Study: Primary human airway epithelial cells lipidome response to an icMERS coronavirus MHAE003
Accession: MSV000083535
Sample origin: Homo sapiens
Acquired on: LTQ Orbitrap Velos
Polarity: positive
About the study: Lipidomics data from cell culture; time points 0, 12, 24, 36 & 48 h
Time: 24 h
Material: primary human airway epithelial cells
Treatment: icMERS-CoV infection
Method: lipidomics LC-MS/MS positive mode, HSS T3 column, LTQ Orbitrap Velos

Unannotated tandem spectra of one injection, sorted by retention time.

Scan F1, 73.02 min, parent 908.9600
606.9526 (136), 607.7672 (221), 635.8992 (100), 792.2352 (414), 852.0847 (112), 853.0295 (365), 875.3030 (139), 890.2107 (285), 891.1621 (999), 892.1776 (281)

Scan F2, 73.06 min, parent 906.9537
605.8136 (747), 606.8551 (308), 607.8788 (432), 635.8005 (433), 854.2126 (244), 872.3030 (289), 888.2939 (310), 889.1935 (999), 890.1901 (537), 892.2009 (206)

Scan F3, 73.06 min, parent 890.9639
106.9193 (21), 189.0899 (33), 217.1214 (191), 218.1261 (45), 534.2471 (19), 566.6160 (28), 622.6882 (30), 650.7208 (25), 872.9466 (94), 890.9591 (999)

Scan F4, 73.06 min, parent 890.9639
590.9446 (105), 622.9693 (124), 835.2408 (108), 836.1033 (216), 855.3605 (129), 856.2439 (482), 859.1626 (120), 872.1764 (360), 873.1953 (999), 874.1769 (797)

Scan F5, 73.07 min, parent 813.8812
184.1314 (94), 645.9585 (88), 687.9135 (69), 730.0464 (87), 754.0831 (80), 756.0649 (426), 757.9938 (121), 772.1184 (115), 796.1047 (999), 797.0640 (220)

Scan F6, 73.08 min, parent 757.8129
490.7466 (127), 505.6040 (96), 516.7594 (87), 547.8081 (100), 589.8890 (97), 603.9056 (102), 631.9280 (117), 673.9301 (118), 739.2224 (118), 740.0416 (999)

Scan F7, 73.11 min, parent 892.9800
95.0855 (645), 97.1006 (814), 106.9148 (493), 109.1004 (703), 125.0959 (943), 143.1062 (945), 517.2104 (497), 790.8570 (999), 798.1729 (461), 837.7419 (506)

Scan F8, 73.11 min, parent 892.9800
838.0605 (71), 857.2225 (95), 858.1295 (109), 874.2924 (55), 875.2029 (999), 876.2522 (68)

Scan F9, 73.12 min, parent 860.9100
594.8755 (109), 747.0856 (83), 748.0459 (201), 805.0455 (206), 825.3262 (85), 826.1654 (143), 831.1147 (96), 842.1443 (154), 843.1649 (999), 844.1177 (473)

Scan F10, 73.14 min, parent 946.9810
578.7910 (350), 647.8538 (435), 648.8470 (999), 674.8772 (439), 885.2434 (468), 892.0891 (661), 913.2366 (402), 929.2816 (477), 930.2578 (818), 931.2189 (811)

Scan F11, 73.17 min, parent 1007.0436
131.0701 (66), 609.6661 (44), 629.5213 (106), 637.7021 (43), 838.7283 (81), 893.7844 (132), 894.7875 (999), 950.8485 (413), 988.9980 (68), 1007.0359 (984)

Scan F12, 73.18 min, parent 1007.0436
629.7861 (45), 895.0632 (129), 950.3026 (126), 951.1460 (999), 989.2958 (111)

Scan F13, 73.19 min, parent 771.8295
491.7427 (93), 589.8641 (93), 631.9445 (99), 645.9514 (126), 674.0311 (103), 687.9130 (107), 714.0704 (112), 716.0736 (112), 753.1603 (126), 754.0785 (999)

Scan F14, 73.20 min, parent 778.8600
720.9598 (32), 743.7993 (175), 760.2526 (203), 761.1122 (402), 762.0350 (999)

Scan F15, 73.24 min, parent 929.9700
870.2117 (44), 872.1849 (62), 873.1282 (497), 874.1451 (479), 894.2540 (129), 895.2185 (48), 896.1638 (52), 911.2576 (307), 912.2015 (999), 913.1986 (370)

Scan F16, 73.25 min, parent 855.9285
603.8877 (54), 740.0967 (57), 772.1577 (61), 798.0985 (153), 800.1649 (61), 814.1781 (93), 820.0819 (73), 837.3641 (169), 838.1815 (999), 839.1263 (132)

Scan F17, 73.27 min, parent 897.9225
603.7555 (57), 757.9855 (56), 814.1091 (53), 838.2150 (105), 840.2234 (125), 842.1331 (71), 862.2322 (114), 879.2329 (181), 880.2559 (999), 881.2094 (64)

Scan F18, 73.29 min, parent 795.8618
132.1379 (144), 664.7310 (999), 795.8507 (160)

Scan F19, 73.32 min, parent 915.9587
592.9294 (57), 594.8794 (44), 857.2084 (50), 859.3276 (59), 861.0936 (54), 881.2517 (92), 882.1935 (81), 898.3008 (347), 899.2639 (999), 900.2120 (234)

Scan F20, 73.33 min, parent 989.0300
603.7568 (182), 604.7772 (481), 605.7802 (351), 660.8541 (232), 661.8785 (243), 687.9086 (297), 688.9224 (916), 689.8917 (999), 971.2885 (340), 972.2203 (748)

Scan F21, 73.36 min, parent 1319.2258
638.9147 (381), 681.8931 (282), 708.9819 (897), 710.0162 (518), 1232.6831 (374), 1274.7708 (262), 1284.7545 (320), 1302.0582 (999), 1302.7963 (662), 1307.1110 (435)

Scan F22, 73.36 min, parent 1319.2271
560.8176 (101), 680.9478 (160), 692.9432 (110), 708.8201 (999), 1259.6487 (155), 1269.8381 (101), 1274.6853 (156), 1275.9752 (150), 1300.8324 (304), 1301.7426 (532)

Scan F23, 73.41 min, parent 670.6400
214.0092 (171), 229.1969 (162), 335.7818 (168), 339.7469 (159), 383.3856 (175), 552.6104 (245), 553.6088 (999), 590.6337 (207), 646.1141 (210), 655.0516 (185)

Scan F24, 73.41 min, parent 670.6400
414.4713 (172), 483.6973 (84), 524.8140 (70), 553.0228 (235), 553.7965 (999), 612.6317 (142), 634.9332 (80), 651.9868 (320), 652.8958 (587), 653.8693 (137)

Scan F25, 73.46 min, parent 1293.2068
680.8137 (588), 681.8585 (562), 707.9836 (148), 708.7966 (944), 709.7726 (999), 710.6580 (164), 735.2013 (171), 1042.1128 (288), 1162.5177 (136), 1276.6556 (697)

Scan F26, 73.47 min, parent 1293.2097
652.7646 (69), 680.8066 (298), 682.0916 (60), 706.8030 (123), 708.8336 (999), 709.7207 (63), 736.9212 (61), 1233.6968 (88), 1274.4725 (64), 1275.7296 (461)

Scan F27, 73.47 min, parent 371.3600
147.1681 (830), 149.1823 (667), 150.1682 (669), 162.1645 (999), 176.2081 (819), 217.2466 (925), 218.2505 (350), 329.2301 (765)

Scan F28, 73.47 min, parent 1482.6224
506.5634 (70), 562.6282 (167), 563.6296 (76), 590.6562 (57), 664.7315 (135), 665.7354 (95), 800.8939 (65), 801.8954 (77), 818.9031 (999), 819.9056 (945)

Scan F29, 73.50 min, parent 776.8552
216.2314 (10), 254.2839 (13), 268.2994 (28), 272.2943 (121), 282.3148 (24), 296.3304 (54), 300.3253 (261), 356.3875 (18), 758.8469 (40), 776.8571 (999)

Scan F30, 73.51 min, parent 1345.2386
666.9175 (175), 679.6954 (279), 738.0448 (196), 741.9532 (131), 1258.3356 (150), 1288.7142 (142), 1301.1929 (127), 1310.9619 (219), 1314.7351 (135), 1328.4589 (999)

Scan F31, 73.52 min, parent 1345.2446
665.0261 (230), 666.0151 (487), 680.0155 (237), 681.0641 (307), 737.0425 (419), 739.0656 (308), 1287.7356 (194), 1299.6288 (274), 1326.7721 (425), 1327.6897 (999)

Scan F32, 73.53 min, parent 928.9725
869.1619 (73), 871.3630 (65), 872.1602 (219), 873.1235 (317), 893.2883 (66), 894.2422 (140), 897.2280 (60), 910.2749 (223), 911.2463 (999), 912.2146 (977)

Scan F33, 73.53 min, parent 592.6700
591.6634 (357), 592.3856 (6), 592.4265 (6), 592.4721 (7), 592.5104 (6), 592.6736 (999), 592.8235 (5), 592.8629 (6), 592.9059 (6), 592.9501 (5)

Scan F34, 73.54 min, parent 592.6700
592.0831 (400), 592.9698 (999)

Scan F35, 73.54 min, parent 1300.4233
352.3920 (45), 636.7001 (972), 637.7039 (939), 664.7308 (999), 665.7348 (996)

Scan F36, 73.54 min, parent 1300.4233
636.9440 (943), 637.9429 (773), 664.9988 (962), 665.9854 (999), 1283.7108 (34)

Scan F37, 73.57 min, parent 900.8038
664.9716 (999), 665.6161 (63), 844.0629 (38), 845.1239 (31), 864.2440 (30), 865.2546 (30), 882.2383 (94), 883.1775 (127), 884.0873 (33)

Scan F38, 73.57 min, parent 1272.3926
352.3909 (57), 608.6682 (906), 609.6718 (801), 636.6993 (61), 637.7022 (64), 664.7303 (899), 665.7344 (999)

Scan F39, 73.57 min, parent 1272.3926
608.9169 (823), 609.9139 (753), 637.0144 (67), 637.9528 (41), 665.0073 (902), 666.0031 (999)

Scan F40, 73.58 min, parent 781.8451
118.1224 (66), 664.7311 (999), 781.8345 (143)

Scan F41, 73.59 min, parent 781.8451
664.9615 (999), 665.8022 (43)

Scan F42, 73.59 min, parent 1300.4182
324.3614 (99), 352.3924 (340), 356.3883 (40), 618.6887 (85), 636.6996 (999), 646.7206 (83), 664.7307 (990)

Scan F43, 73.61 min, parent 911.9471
852.2571 (56), 854.1777 (82), 856.2148 (54), 866.2590 (51), 870.2367 (46), 876.2695 (92), 882.3379 (52), 893.2666 (232), 894.2013 (999), 895.1783 (69)

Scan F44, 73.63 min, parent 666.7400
648.0659 (999), 649.0411 (154)

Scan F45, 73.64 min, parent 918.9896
550.8335 (66), 594.7987 (115), 866.2883 (126), 883.3162 (120), 884.2316 (999), 900.2953 (257), 901.2474 (789), 902.1934 (547), 904.0665 (95), 905.0573 (69)

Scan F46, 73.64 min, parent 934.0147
95.0856 (999), 97.1013 (964), 101.8908 (420), 109.1011 (694), 123.1161 (617), 143.1070 (570), 221.8842 (455), 323.2428 (405), 579.6332 (506), 916.9626 (669)

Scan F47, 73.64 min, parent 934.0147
878.1597 (31), 880.1808 (45), 899.3397 (88), 900.2776 (87), 916.2770 (54), 917.3162 (999), 918.2361 (66)

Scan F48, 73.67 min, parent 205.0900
73.8928 (32), 118.9206 (62), 121.1644 (233), 135.0534 (136), 148.1588 (83), 149.1383 (999), 149.8094 (98), 163.1680 (211), 164.2065 (57), 169.0523 (58)

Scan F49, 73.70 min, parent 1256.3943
669.8654 (166), 694.8847 (882), 695.8414 (999), 1016.1072 (149), 1124.5588 (158), 1196.4991 (551), 1200.4529 (497), 1226.5881 (143), 1238.6296 (819), 1239.6729 (214)

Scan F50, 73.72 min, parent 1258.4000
594.8895 (486), 608.9153 (166), 636.8518 (158), 650.8933 (294), 665.0072 (999), 697.8948 (225), 1198.6301 (234), 1202.5150 (391), 1226.6371 (126), 1240.5615 (912)

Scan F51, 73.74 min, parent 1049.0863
937.1647 (129), 992.3770 (159), 993.2089 (999), 993.9498 (34), 1030.3818 (59), 1031.3900 (189)

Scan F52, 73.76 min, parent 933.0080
123.1168 (999), 135.0799 (572), 137.1312 (608), 217.1191 (731), 235.8931 (481), 356.3858 (544), 364.2550 (493), 368.2294 (472), 877.7499 (697), 915.9962 (946)

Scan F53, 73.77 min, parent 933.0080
578.7793 (96), 606.8929 (88), 803.1210 (73), 857.2869 (79), 878.2025 (113), 881.2581 (252), 899.2240 (774), 915.3300 (245), 916.2651 (641), 917.2714 (999)

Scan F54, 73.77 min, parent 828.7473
560.8833 (80), 592.8856 (141), 770.1947 (67), 771.1287 (221), 787.2816 (67), 793.4066 (71), 801.1893 (77), 810.3020 (187), 811.1375 (999), 812.1586 (158)

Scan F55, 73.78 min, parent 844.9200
532.8384 (141), 588.9277 (185), 590.9438 (131), 594.9011 (62), 608.9374 (302), 659.8383 (82), 787.1556 (62), 826.1964 (73), 827.2473 (999), 828.2432 (398)

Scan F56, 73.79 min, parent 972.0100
912.2053 (53), 914.2200 (93), 915.1713 (812), 916.1857 (479), 936.2776 (123), 938.3647 (48), 939.3933 (48), 953.3019 (606), 954.2732 (999), 955.2272 (222)

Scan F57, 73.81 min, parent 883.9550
771.1284 (62), 800.1381 (44), 824.1459 (51), 826.1395 (59), 827.2255 (75), 828.0931 (64), 852.2000 (44), 865.1914 (171), 866.1658 (999), 867.1543 (93)

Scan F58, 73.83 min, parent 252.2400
140.9662 (70), 180.9128 (999), 192.2270 (44), 210.2132 (31), 234.1989 (97)

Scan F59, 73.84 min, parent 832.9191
520.7356 (132), 548.8055 (96), 566.8846 (104), 576.9105 (218), 590.9125 (103), 798.2625 (81), 815.1934 (999), 816.1812 (802)

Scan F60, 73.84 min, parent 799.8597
517.6977 (125), 547.6990 (102), 561.8221 (74), 589.8221 (74), 603.7932 (77), 668.0128 (83), 668.9415 (84), 673.9498 (98), 730.0607 (75), 782.0574 (999)

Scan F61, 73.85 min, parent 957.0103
898.2766 (54), 901.3365 (58), 902.1741 (82), 916.3180 (45), 922.2413 (102), 923.1827 (46), 926.2933 (52), 939.2592 (309), 940.3030 (999), 941.2446 (361)

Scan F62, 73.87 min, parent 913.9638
854.1621 (47), 855.2021 (47), 856.1927 (119), 858.2191 (51), 868.3430 (48), 878.2957 (144), 882.2307 (54), 895.4136 (357), 896.2690 (999), 897.2563 (101)

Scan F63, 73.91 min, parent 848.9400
534.9080 (88), 535.8962 (153), 590.9651 (149), 591.9739 (363), 830.3492 (999), 831.3617 (67)

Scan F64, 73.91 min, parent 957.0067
897.2369 (57), 899.4412 (70), 900.2968 (64), 901.2222 (113), 921.2659 (119), 922.2211 (56), 925.2059 (46), 938.3474 (339), 939.3304 (999), 940.3440 (320)

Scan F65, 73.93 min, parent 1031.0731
775.1738 (107), 968.2944 (70), 973.2179 (70), 995.4119 (160), 996.4343 (134), 999.2714 (68), 1001.3955 (71), 1012.4744 (171), 1013.3816 (999), 1014.3474 (558)

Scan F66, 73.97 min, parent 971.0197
913.2745 (68), 914.1851 (235), 915.2467 (252), 925.3538 (59), 935.3093 (54), 936.2677 (130), 938.4005 (56), 952.3235 (394), 953.2830 (999), 954.2540 (548)

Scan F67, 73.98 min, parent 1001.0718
941.2184 (59), 943.3612 (44), 945.2659 (210), 954.2979 (160), 955.5138 (37), 965.3495 (95), 966.3789 (50), 969.3236 (66), 983.2611 (999), 984.3223 (148)

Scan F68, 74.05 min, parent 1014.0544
603.7661 (128), 629.7567 (135), 687.9213 (125), 689.8779 (125), 715.8838 (345), 743.9764 (97), 958.2256 (96), 959.2306 (428), 997.3800 (999), 998.2742 (326)

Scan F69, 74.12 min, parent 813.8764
184.1728 (107), 531.7837 (308), 547.7491 (101), 561.9262 (125), 589.9351 (100), 687.9860 (107), 716.1224 (128), 730.1606 (121), 758.1128 (141), 796.1464 (999)

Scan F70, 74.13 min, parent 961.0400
900.2704 (119), 904.3107 (82), 905.2576 (83), 908.3424 (106), 925.5763 (136), 926.2628 (844), 942.3053 (257), 943.4316 (910), 944.2338 (999), 946.2411 (96)

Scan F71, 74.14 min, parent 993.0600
635.7283 (54), 848.3408 (56), 935.2600 (105), 936.1763 (71), 937.1431 (389), 959.4072 (78), 961.3463 (64), 974.3547 (78), 975.2880 (999), 976.1936 (114)

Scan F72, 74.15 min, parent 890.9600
201.2503 (50), 856.2708 (62), 872.3557 (95), 873.2776 (212), 874.2245 (999)

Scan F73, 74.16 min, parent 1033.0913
132.0507 (123), 173.0955 (332), 184.0728 (999), 267.9567 (163), 429.5053 (137), 466.2988 (132), 532.7036 (150), 662.9371 (131), 976.8733 (814), 1015.0406 (359)

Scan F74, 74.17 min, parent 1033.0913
776.0673 (105), 777.0297 (91), 976.1223 (121), 977.1892 (693), 984.1116 (178), 998.5002 (134), 1000.1591 (366), 1014.3800 (207), 1015.3795 (999), 1016.3937 (229)

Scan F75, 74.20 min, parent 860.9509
548.8551 (75), 578.8848 (59), 579.9127 (59), 590.9620 (46), 604.9428 (54), 842.2866 (87), 843.2622 (999), 844.1798 (873)

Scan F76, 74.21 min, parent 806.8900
272.2941 (26), 282.3150 (29), 283.3185 (26), 296.3305 (66), 297.3341 (59), 300.3253 (290), 301.3287 (247), 302.3319 (54), 788.8841 (48), 806.8959 (999)

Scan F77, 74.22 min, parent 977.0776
922.1611 (51), 941.3058 (110), 942.3094 (105), 958.3827 (72), 959.3744 (999), 960.3268 (54)

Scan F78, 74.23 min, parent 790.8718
534.7745 (231), 535.8765 (70), 592.9246 (92), 605.7689 (744), 759.0780 (70), 772.2589 (97), 773.1849 (999), 774.1117 (926)

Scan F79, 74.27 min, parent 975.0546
677.8121 (52), 917.2278 (61), 919.3322 (75), 920.2642 (65), 922.2639 (273), 939.4960 (123), 940.2645 (860), 956.3787 (205), 957.2953 (566), 958.2668 (999)

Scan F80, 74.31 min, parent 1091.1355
95.0855 (42), 113.0597 (56), 123.1169 (44), 131.0697 (113), 922.8219 (93), 977.8853 (126), 978.8810 (999), 1034.9431 (416), 1073.0853 (48), 1091.1338 (940)

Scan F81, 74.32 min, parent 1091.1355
979.2482 (95), 990.4530 (40), 1034.2986 (142), 1035.2468 (999), 1072.4928 (45), 1073.4331 (161)

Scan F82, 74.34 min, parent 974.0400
914.1913 (86), 916.2646 (101), 917.1543 (127), 918.2684 (151), 938.2954 (177), 939.2964 (501), 944.3188 (83), 955.3467 (772), 956.3176 (999), 957.2875 (962)

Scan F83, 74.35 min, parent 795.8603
132.1380 (155), 664.7313 (999), 795.8513 (281)

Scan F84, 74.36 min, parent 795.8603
664.9675 (999), 665.6471 (48)

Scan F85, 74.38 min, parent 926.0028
758.0406 (49), 813.2363 (54), 842.2235 (46), 866.2347 (45), 868.1753 (75), 869.2185 (120), 870.2153 (74), 907.2819 (226), 908.2860 (999), 909.2274 (167)

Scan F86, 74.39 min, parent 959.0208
538.7847 (65), 539.7939 (31), 886.2435 (44), 907.2703 (120), 924.4294 (81), 925.2765 (999), 941.3047 (217), 942.3121 (211), 943.2778 (366)

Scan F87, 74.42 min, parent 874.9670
562.8507 (238), 590.8823 (181), 618.9106 (182), 857.2726 (999), 858.2573 (659)

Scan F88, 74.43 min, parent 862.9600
282.3149 (191), 338.3777 (120), 534.5954 (240), 562.6288 (138), 590.6585 (263), 788.8551 (231), 802.8707 (281), 816.8887 (204), 844.9308 (151), 862.9521 (999)

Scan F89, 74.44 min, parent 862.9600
520.8660 (217), 534.8247 (558), 562.8881 (323), 590.8913 (472), 789.1990 (362), 803.1431 (439), 817.2711 (296), 844.2653 (290), 845.2545 (999), 846.2600 (579)

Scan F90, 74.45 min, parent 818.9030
296.3302 (64), 300.3251 (123), 352.3926 (57), 356.3875 (132), 506.5648 (66), 534.5960 (49), 562.6277 (166), 590.6581 (63), 800.8929 (150), 818.9044 (999)

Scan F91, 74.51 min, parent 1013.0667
140.1435 (439), 150.1352 (201), 538.5851 (216), 596.1337 (238), 664.0760 (247), 693.1641 (194), 723.7039 (230), 750.3331 (246), 957.9258 (715), 996.0628 (999)

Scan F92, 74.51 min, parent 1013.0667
954.3124 (70), 956.3167 (56), 957.3342 (84), 958.3246 (382), 978.3385 (107), 979.3850 (57), 980.4260 (72), 995.4243 (183), 996.4180 (999), 997.3009 (192)

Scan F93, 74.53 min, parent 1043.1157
687.9573 (100), 715.9132 (98), 743.9928 (117), 983.2772 (83), 987.3527 (178), 996.3909 (159), 1007.4016 (114), 1024.4739 (160), 1025.4028 (999), 1026.3075 (244)

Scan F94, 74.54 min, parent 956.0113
896.2617 (49), 897.3000 (46), 898.2778 (115), 900.3312 (49), 906.3694 (49), 914.2557 (55), 920.3402 (122), 937.3352 (336), 938.3191 (999), 939.3308 (118)

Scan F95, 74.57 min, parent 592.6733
591.6626 (193), 592.3407 (5), 592.3839 (6), 592.4279 (6), 592.4704 (7), 592.5139 (7), 592.6732 (999), 592.8643 (7), 592.9056 (6), 592.9511 (6)

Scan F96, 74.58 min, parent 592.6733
591.9626 (220), 592.9166 (999)

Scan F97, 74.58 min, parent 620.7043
619.6938 (118), 620.4017 (6), 620.4482 (7), 620.4949 (8), 620.5414 (6), 620.7053 (999), 620.8697 (7), 620.9152 (7), 620.9624 (7), 621.0094 (7)

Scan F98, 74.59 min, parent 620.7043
620.1437 (129), 621.0148 (999)

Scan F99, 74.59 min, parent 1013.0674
854.5975 (35), 953.4344 (67), 956.3499 (44), 957.2081 (245), 967.4347 (36), 977.3428 (77), 978.2817 (59), 981.3226 (41), 995.2992 (999), 996.3622 (124)

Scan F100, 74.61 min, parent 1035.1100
664.9835 (154), 666.0212 (353), 975.1632 (102), 977.2620 (125), 978.2869 (221), 979.1851 (999), 1001.4393 (198), 1016.5917 (313), 1017.4760 (992), 1018.3414 (138)

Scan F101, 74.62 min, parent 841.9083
184.1015 (108), 503.7798 (82), 547.7541 (117), 559.8334 (255), 589.8052 (115), 631.7982 (89), 716.1038 (127), 758.0770 (80), 824.0782 (999), 824.9561 (121)

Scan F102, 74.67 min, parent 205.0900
105.1323 (74), 137.1656 (32), 148.9713 (999), 160.2068 (38), 177.8741 (51)

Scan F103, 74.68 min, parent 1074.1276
149.0599 (55), 173.0939 (52), 462.0572 (47), 466.2705 (47), 559.8873 (47), 593.1483 (50), 664.9135 (45), 1018.9142 (174), 1057.0885 (101), 1074.1262 (999)

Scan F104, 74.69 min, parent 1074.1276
818.2510 (143), 819.2186 (110), 998.0529 (451), 1019.3292 (565), 1022.4509 (138), 1028.1476 (999), 1040.4497 (255), 1056.6101 (387), 1057.4556 (795), 1058.4344 (332)

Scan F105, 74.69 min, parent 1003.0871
122.1605 (266), 184.0741 (501), 203.1428 (404), 216.0477 (255), 244.1845 (234), 333.2385 (233), 355.3969 (231), 540.4788 (228), 985.0786 (999), 987.8604 (575)

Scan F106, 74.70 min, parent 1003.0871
944.1377 (70), 945.3344 (88), 947.1847 (103), 957.2551 (70), 967.4642 (94), 968.3484 (150), 985.3123 (999), 986.3765 (262), 988.1376 (228), 989.1815 (80)

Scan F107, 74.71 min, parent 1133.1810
337.7528 (26), 499.0417 (29), 706.1681 (25), 722.6830 (28), 751.3348 (27), 1020.9147 (35), 1041.8287 (25), 1077.4172 (26), 1115.1462 (90), 1133.1791 (999)

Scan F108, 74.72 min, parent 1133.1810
581.9059 (90), 608.8979 (137), 609.9593 (111), 1021.2319 (166), 1073.4039 (104), 1075.5676 (86), 1076.3966 (135), 1077.3728 (999), 1114.9612 (107), 1115.5956 (643)

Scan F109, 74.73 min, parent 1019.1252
184.1573 (787), 210.1812 (798), 250.7294 (810), 290.2423 (855), 353.6776 (916), 765.0893 (826), 842.1962 (807), 846.9482 (776), 983.1938 (856), 1001.0500 (999)

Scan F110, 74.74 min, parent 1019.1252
962.6018 (33), 963.2833 (70), 964.2163 (83), 970.4105 (32), 983.5822 (96), 984.4816 (67), 1001.3257 (999), 1002.3007 (51)

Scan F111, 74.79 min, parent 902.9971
590.9247 (89), 594.9414 (144), 603.8220 (239), 665.9924 (104), 667.0663 (348), 845.2125 (59), 884.4541 (371), 885.3744 (913), 886.2629 (999), 886.8945 (60)

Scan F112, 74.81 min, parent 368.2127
99.0697 (106), 115.1138 (188), 199.8311 (185), 266.3189 (240), 291.3388 (122), 307.3611 (143), 310.3620 (480), 333.7939 (110), 351.3795 (999), 352.1472 (213)

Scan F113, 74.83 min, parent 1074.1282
817.1753 (206), 818.1653 (185), 1011.4746 (303), 1014.4628 (68), 1018.2618 (535), 1038.5654 (158), 1039.4471 (141), 1055.5803 (332), 1056.4342 (999), 1057.4613 (228)

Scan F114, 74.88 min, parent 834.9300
272.2944 (87), 273.2976 (58), 296.3305 (50), 300.3254 (202), 301.3288 (151), 328.3568 (70), 329.3602 (54), 356.3878 (75), 357.3912 (75), 834.9277 (999)

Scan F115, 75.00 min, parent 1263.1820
1204.1038 (79), 1204.7247 (99), 1205.7428 (77), 1207.4958 (77), 1208.6396 (91), 1218.7522 (78), 1232.6702 (77), 1245.7024 (317), 1246.6187 (999), 1247.5900 (356)

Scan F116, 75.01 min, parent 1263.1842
1164.5414 (70), 1203.4604 (102), 1206.6212 (79), 1207.6821 (71), 1219.2396 (82), 1227.6302 (81), 1233.5101 (111), 1244.6503 (274), 1245.6323 (999), 1246.5992 (605)

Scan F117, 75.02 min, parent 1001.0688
184.0732 (402), 243.1736 (999), 285.3290 (306), 321.2912 (311), 393.7825 (314), 495.7853 (312), 622.7123 (358), 704.4005 (386), 983.0836 (426), 992.3264 (300)

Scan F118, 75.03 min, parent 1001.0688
538.8273 (68), 925.2025 (59), 927.3134 (183), 941.2114 (133), 948.3772 (104), 965.4114 (117), 966.3015 (991), 982.3893 (189), 983.3077 (999), 984.2888 (443)
